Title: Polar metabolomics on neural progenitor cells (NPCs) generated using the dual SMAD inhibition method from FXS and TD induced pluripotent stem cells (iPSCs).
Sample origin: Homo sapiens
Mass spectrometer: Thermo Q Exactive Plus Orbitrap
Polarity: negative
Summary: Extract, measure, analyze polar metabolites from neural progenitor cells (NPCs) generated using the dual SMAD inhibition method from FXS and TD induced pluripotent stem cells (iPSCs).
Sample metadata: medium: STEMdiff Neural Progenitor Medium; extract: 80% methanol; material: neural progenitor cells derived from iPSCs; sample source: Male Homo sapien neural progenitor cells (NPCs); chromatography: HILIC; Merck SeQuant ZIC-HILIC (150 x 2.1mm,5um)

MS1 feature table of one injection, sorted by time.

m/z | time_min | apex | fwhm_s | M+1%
521.022 | 10.28 | 2.7e5 | 10 | 13
629.158 | 10.28 | 1.9e5 | 7 | 33
543.003 | 10.28 | 1.5e5 | 11 | -
325.065 | 10.28 | 9.0e5 | 9 | 13
226.035 | 10.28 | 1.4e5 | 10 | -
96.008 | 10.30 | 6.4e5 | 31 | -
80.964 | 10.30 | 4.6e5 | 17 | -
615.260 | 10.30 | 2.3e5 | 14 | 33
629.276 | 10.30 | 3.3e5 | 16 | -
569.239 | 10.30 | 2.5e5 | 16 | 23
462.030 | 10.30 | 1.8e5 | 14 | 19
445.026 | 10.32 | 2.0e5 | 11 | -
192.066 | 10.32 | 1.3e5 | 11 | -
164.071 | 10.32 | 1.3e5 | 56 | -
84.019 | 10.37 | 2.3e5 | 7 | -
76.987 | 10.37 | 1.6e5 | 10 | -
149.008 | 10.39 | 2.4e5 | 11 | -
261.073 | 10.39 | 1.4e5 | 10 | -
387.046 | 10.42 | 1.7e5 | 7 | 10
174.946 | 10.44 | 1.1e6 | 27 | -
336.888 | 10.44 | 2.3e5 | 24 | -
271.057 | 10.45 | 8.5e5 | 9 | 11
393.073 | 10.47 | 4.2e5 | 9 | 13
314.880 | 10.47 | 2.5e5 | 17 | -
312.891 | 10.47 | 2.1e5 | 21 | -
247.057 | 10.47 | 1.9e5 | 7 | -
238.910 | 10.47 | 1.6e5 | 21 | -
296.992 | 10.47 | 1.3e5 | 10 | -
330.902 | 10.47 | 1.2e5 | 21 | -
152.926 | 10.47 | 1.2e5 | 40 | -
491.050 | 10.47 | 1.2e5 | 9 | -
150.970 | 10.49 | 1.6e5 | 9 | -
131.045 | 10.49 | 1.4e5 | 16 | -
196.928 | 10.49 | 1.3e5 | 17 | -
387.035 | 10.49 | 1.2e5 | 10 | -
252.924 | 10.51 | 4.6e5 | 22 | -
234.914 | 10.51 | 3.2e5 | 22 | -
216.915 | 10.51 | 1.7e5 | 39 | -
220.899 | 10.51 | 1.5e5 | 24 | -
338.067 | 10.52 | 3.4e5 | 10 | 11
136.948 | 10.56 | 3.4e5 | 49 | -
158.943 | 10.56 | 2.6e5 | 29 | -
205.035 | 10.56 | 1.5e5 | 12 | -
98.955 | 10.56 | 1.4e5 | 14 | -
194.936 | 10.56 | 1.3e5 | 19 | -
176.941 | 10.59 | 1.9e5 | 26 | -
102.018 | 10.59 | 1.2e5 | 40 | -
165.040 | 10.61 | 4.1e5 | 16 | -
209.030 | 10.61 | 3.4e5 | 14 | -
313.004 | 10.61 | 2.6e5 | 13 | -
390.982 | 10.61 | 1.6e5 | 12 | 13
220.084 | 10.61 | 1.2e5 | 6 | -
136.961 | 10.64 | 2.1e5 | 40 | -
332.969 | 10.64 | 2.1e5 | 12 | 8
155.035 | 10.64 | 1.8e5 | 12 | -
189.041 | 10.64 | 1.8e5 | 13 | -
218.068 | 10.64 | 1.6e5 | 12 | -
207.088 | 10.64 | 1.3e5 | 13 | -
136.014 | 10.64 | 1.3e5 | 9 | -
153.066 | 10.64 | 1.3e5 | 17 | -
182.046 | 10.64 | 1.2e5 | 13 | -
167.057 | 10.64 | 1.2e5 | 24 | -
197.082 | 10.64 | 1.1e5 | 14 | -
217.073 | 10.66 | 1.9e5 | 13 | -
219.088 | 10.66 | 1.5e5 | 14 | -
226.942 | 10.66 | 1.4e5 | 10 | -
180.041 | 10.66 | 1.2e5 | 19 | -
244.952 | 10.68 | 4.1e5 | 10 | -
322.930 | 10.68 | 2.0e5 | 7 | -
259.013 | 10.68 | 1.4e5 | 35 | -
198.954 | 10.68 | 1.3e5 | 45 | -
471.066 | 10.68 | 1.2e5 | 9 | 36
88.987 | 10.71 | 1.0e6 | 12 | -
588.076 | 10.71 | 3.8e5 | 10 | -
210.972 | 10.71 | 3.2e5 | 12 | -
288.950 | 10.71 | 3.0e5 | 10 | -
318.095 | 10.71 | 1.6e5 | 10 | 9
452.189 | 10.71 | 1.3e5 | 10 | 18
649.100 | 10.74 | 1.1e5 | 13 | 40
246.062 | 10.75 | 8.8e5 | 7 | 7
94.003 | 10.75 | 4.5e5 | 7 | -
275.089 | 10.75 | 4.4e5 | 9 | 14
117.020 | 10.75 | 3.2e5 | 12 | -
731.100 | 10.75 | 2.3e5 | 13 | -
655.111 | 10.75 | 2.1e5 | 12 | -
243.062 | 10.75 | 2.1e5 | 7 | 7
79.029 | 10.75 | 1.7e5 | 14 | -
118.003 | 10.75 | 1.7e5 | 4 | -
129.029 | 10.75 | 1.7e5 | 7 | -
354.062 | 10.75 | 1.4e5 | 4 | -
753.082 | 10.75 | 1.3e5 | 9 | -
137.054 | 10.75 | 1.3e5 | 13 | -
168.077 | 10.75 | 1.3e5 | 22 | -
668.067 | 10.75 | 1.2e5 | 11 | -
135.038 | 10.75 | 1.2e5 | 13 | -
333.029 | 10.75 | 1.2e5 | 7 | 47
228.051 | 10.76 | 2.3e5 | 7 | 8
306.067 | 10.76 | 1.4e5 | 10 | -
610.114 | 10.78 | 1.8e5 | 10 | -
667.065 | 10.78 | 4.2e5 | 11 | -
669.061 | 10.78 | 2.0e5 | 10 | 32
635.125 | 10.78 | 1.3e5 | 13 | 24
132.029 | 10.80 | 1.7e5 | 11 | -
111.007 | 10.83 | 9.7e5 | 7 | -
709.115 | 10.83 | 4.1e5 | 10 | 23
275.018 | 10.83 | 2.7e5 | 10 | 9
404.044 | 10.85 | 2.7e5 | 9 | 12
138.970 | 10.85 | 2.0e5 | 12 | -
345.025 | 10.86 | 6.0e5 | 7 | 11
252.915 | 10.86 | 3.4e5 | 7 | -
401.051 | 10.86 | 3.3e5 | 7 | 11
348.903 | 10.86 | 2.5e5 | 7 | 23
174.937 | 10.87 | 9.7e5 | 9 | -
194.936 | 10.87 | 6.5e5 | 9 | -
270.926 | 10.87 | 2.6e5 | 5 | -
192.077 | 10.87 | 1.2e5 | 9 | -
98.955 | 10.90 | 8.0e5 | 10 | -
216.909 | 10.90 | 5.4e5 | 7 | -
118.941 | 10.90 | 3.9e5 | 12 | -
216.919 | 10.90 | 3.3e5 | 12 | -
254.904 | 10.90 | 1.5e5 | 9 | -
97.958 | 10.90 | 1.4e5 | 6 | -
98.963 | 10.90 | 1.4e5 | 9 | -
94.003 | 10.92 | 5.9e5 | 6 | -
196.923 | 10.92 | 2.2e5 | 6 | -
124.047 | 10.92 | 2.2e5 | 440 | -
118.003 | 10.92 | 1.9e5 | 10 | -
123.038 | 10.92 | 1.3e5 | 10 | -
504.930 | 10.93 | 7.6e5 | 13 | 27
251.962 | 10.93 | 4.3e5 | 12 | 33
602.909 | 10.93 | 2.1e5 | 9 | 21
624.890 | 10.93 | 1.1e5 | 10 | 24
117.020 | 10.95 | 3.2e5 | 10 | -
402.995 | 10.95 | 2.1e5 | 13 | -
185.046 | 10.95 | 1.6e5 | 10 | -
288.987 | 10.95 | 1.4e5 | 7 | -
212.057 | 10.95 | 1.3e5 | 10 | -
201.089 | 10.95 | 1.2e5 | 10 | -
191.009 | 10.97 | 4.3e5 | 12 | -
155.035 | 10.97 | 2.1e5 | 9 | -
172.051 | 10.97 | 1.6e5 | 10 | -
215.068 | 10.97 | 1.5e5 | 10 | -
215.093 | 10.97 | 1.3e5 | 10 | -
115.029 | 10.97 | 1.2e5 | 13 | -
504.945 | 10.97 | 1.2e5 | 13 | -
296.983 | 10.99 | 2.3e5 | 16 | 6
310.968 | 10.99 | 1.3e5 | 12 | -
293.997 | 11.00 | 5.0e5 | 23 | -
371.975 | 11.00 | 4.4e5 | 24 | -
450.949 | 11.00 | 4.0e5 | 20 | 20
230.999 | 11.02 | 4.1e5 | 12 | -
213.001 | 11.02 | 3.1e5 | 12 | -
310.979 | 11.02 | 2.5e5 | 12 | 12
217.016 | 11.02 | 2.3e5 | 19 | -
212.989 | 11.04 | 4.3e5 | 12 | -
126.988 | 11.04 | 1.5e5 | 12 | -
87.007 | 11.07 | 8.7e5 | 9 | -
252.982 | 11.07 | 1.4e5 | 10 | -
130.997 | 11.07 | 1.2e5 | 7 | -
192.066 | 11.07 | 1.2e5 | 6 | -
262.057 | 11.09 | 2.0e5 | 13 | 8
168.990 | 11.11 | 5.2e5 | 13 | -
259.023 | 11.11 | 1.7e5 | 12 | -
700.969 | 11.11 | 1.6e5 | 12 | -
212.057 | 11.11 | 1.4e5 | 6 | -
192.077 | 11.11 | 1.3e5 | 23 | -
218.104 | 11.11 | 1.3e5 | 6 | -
102.018 | 11.11 | 1.2e5 | 148 | -
167.056 | 11.11 | 1.2e5 | 7 | -
144.019 | 11.11 | 1.2e5 | 20 | -
213.185 | 11.11 | 1.2e5 | 132 | -
678.985 | 11.12 | 1.6e5 | 10 | 13
360.971 | 11.14 | 1.0e6 | 16 | 9
108.032 | 11.14 | 1.3e5 | 20 | -
478.923 | 11.14 | 1.3e5 | 15 | 9
458.949 | 11.16 | 3.5e5 | 14 | 7
398.956 | 11.16 | 3.2e5 | 13 | -
480.931 | 11.16 | 1.6e5 | 17 | -
604.071 | 11.19 | 3.2e5 | 10 | -
205.035 | 11.19 | 3.0e5 | 12 | -
118.003 | 11.19 | 1.8e5 | 22 | -
132.039 | 11.19 | 1.3e5 | 23 | -
158.054 | 11.19 | 1.2e5 | 45 | -
119.035 | 11.19 | 1.2e5 | 6 | -
214.109 | 11.19 | 1.2e5 | 7 | -
137.054 | 11.21 | 1.3e5 | 43 | -
206.068 | 11.21 | 1.3e5 | 23 | -
153.066 | 11.21 | 1.3e5 | 23 | -
254.913 | 11.23 | 2.8e5 | 26 | -
251.470 | 11.26 | 1.7e5 | 10 | -
481.978 | 11.26 | 7.3e5 | 13 | 11
198.917 | 11.28 | 1.4e5 | 39 | -
168.077 | 11.28 | 1.3e5 | 23 | -
164.057 | 11.28 | 1.3e5 | 17 | -
185.118 | 11.28 | 1.2e5 | 10 | -
138.066 | 11.31 | 5.9e5 | 86 | -
84.019 | 11.31 | 2.5e5 | 22 | -
76.003 | 11.31 | 2.4e5 | 32 | -
185.046 | 11.31 | 1.8e5 | 23 | -
76.987 | 11.31 | 1.5e5 | 19 | -
